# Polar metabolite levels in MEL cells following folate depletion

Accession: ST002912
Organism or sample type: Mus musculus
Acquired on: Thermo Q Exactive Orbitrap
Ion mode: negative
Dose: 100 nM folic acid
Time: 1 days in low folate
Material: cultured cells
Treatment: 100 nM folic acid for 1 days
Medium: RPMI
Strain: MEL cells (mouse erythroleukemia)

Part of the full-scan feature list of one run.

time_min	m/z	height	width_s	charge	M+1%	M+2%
11.13	271.465	1.0e6	14	-	-	-
11.13	134.048	7.4e5	18	-	-	-
11.13	524.963	6.8e5	14	2	33	-
11.21	565.050	8.5e6	14	1	18	4
11.21	94.981	6.3e6	16	-	-	-
11.21	402.996	1.7e6	14	1	11	-
11.21	282.021	1.2e6	14	-	-	-
11.21	308.979	1.1e6	12	-	-	-
11.25	135.030	3.4e7	23	1	4	1
11.25	207.015	1.2e7	18	1	7	2
11.25	289.116	7.8e5	12	1	12	-
11.29	423.024	3.1e6	12	1	12	3
11.29	422.028	8.7e5	12	-	-	-
11.33	173.010	1.2e6	39	1	6	-
11.33	391.034	1.1e6	21	1	14	-
11.33	189.052	9.3e5	16	1	7	-
11.33	319.045	7.5e5	18	-	-	-
11.44	259.023	1.0e7	14	1	6	2
11.44	94.981	6.2e6	14	-	-	-
11.44	425.082	2.1e6	14	1	15	7
11.44	128.036	1.1e6	28	-	-	-
11.44	429.089	5.6e5	14	1	11	9
11.44	362.998	5.6e5	12	1	9	-
11.48	184.986	3.1e6	19	1	3	1
11.48	154.976	1.5e6	12	-	-	-
11.48	373.102	6.0e5	14	1	11	-
11.52	205.036	7.6e5	16	1	8	-
11.56	468.068	2.0e6	16	1	14	4
11.75	313.005	1.1e6	33	-	-	-
11.79	94.981	5.5e6	16	-	-	-
11.83	465.984	1.7e6	14	1	9	3
11.83	243.473	1.1e6	14	2	20	-
11.87	168.982	7.6e5	14	-	-	-
11.91	611.149	5.3e6	16	1	26	9
11.91	305.070	2.6e6	16	2	24	-
11.91	166.976	2.2e6	14	1	4	-
11.91	100.986	8.9e5	65	-	-	-
11.91	614.153	8.2e5	14	1	23	11
11.95	89.025	1.0e6	9	-	-	-
11.95	165.041	7.8e5	42	-	-	-
11.99	94.981	5.4e6	16	-	-	-
11.99	88.988	1.7e6	7	-	-	-
11.99	588.078	7.1e5	14	1	19	4
12.07	265.021	1.3e6	14	1	8	-
12.07	133.015	1.2e6	23	-	-	-
12.07	288.950	1.2e6	12	-	-	-
12.07	210.973	1.0e6	14	-	-	-
12.10	88.988	4.3e6	9	1	2	-
12.10	128.036	9.0e5	7	-	-	-
12.14	89.025	9.5e5	12	1	5	-
12.14	496.990	5.9e5	14	1	8	-
12.16	504.931	3.8e6	13	1	22	16
12.18	482.962	1.4e7	14	1	11	4
12.18	251.962	3.7e6	14	2	20	-
12.18	111.009	2.9e6	9	-	-	-
12.18	129.020	2.4e6	65	-	-	-
12.18	402.996	1.6e6	16	1	11	-
12.18	272.993	9.3e5	16	1	8	4
12.18	442.018	7.3e5	16	1	15	-
12.22	338.990	2.3e7	14	1	7	3
12.22	94.981	5.3e6	14	-	-	-
12.22	168.991	2.2e6	16	1	4	-
12.22	84.009	7.1e5	19	-	-	-
12.22	360.972	6.5e5	21	1	5	-
12.26	96.960	5.6e6	14	-	-	-
12.26	194.928	5.0e6	12	-	-	-
12.26	288.988	1.4e6	14	1	7	4
12.26	128.036	9.5e5	21	-	-	-
12.30	191.020	7.6e7	26	1	7	1
12.30	173.010	5.1e6	14	1	7	1
12.30	111.009	3.2e6	12	1	7	-
12.30	212.990	8.0e5	14	1	10	16
12.34	294.994	3.4e6	23	1	5	4
12.34	293.998	8.6e5	23	-	-	-
12.42	369.001	1.8e6	16	1	8	3
12.42	372.972	1.4e6	23	1	14	-
12.45	604.072	6.3e5	16	1	19	-
12.49	481.979	4.8e6	14	1	10	3
12.49	251.470	2.2e6	16	2	20	-
12.49	503.947	9.0e5	14	1	26	12
12.49	402.012	5.7e5	16	1	7	-
12.53	84.009	6.7e5	38	-	-	-
12.65	100.986	8.5e5	31	-	-	-
12.77	94.981	5.0e6	19	-	-	-
12.77	128.036	7.7e5	16	-	-	-
12.81	176.029	5.5e5	39	-	-	-
12.85	173.010	3.9e6	16	1	6	1
12.85	129.020	3.0e6	24	-	-	-
12.92	100.986	7.8e5	135	-	-	-
12.96	94.981	4.7e6	12	-	-	-
12.96	197.987	2.9e6	19	1	7	5
12.96	89.025	8.0e5	9	-	-	-
13.10	128.036	8.0e5	10	-	-	-
13.13	94.981	4.6e6	16	-	-	-
13.15	521.985	4.8e6	15	1	11	4
13.15	543.953	2.2e6	16	1	25	14
13.15	271.473	1.3e6	16	2	24	-
13.20	442.019	5.9e5	16	1	11	-
13.23	226.030	9.5e5	13	2	15	-
13.25	453.068	1.4e6	12	1	15	4
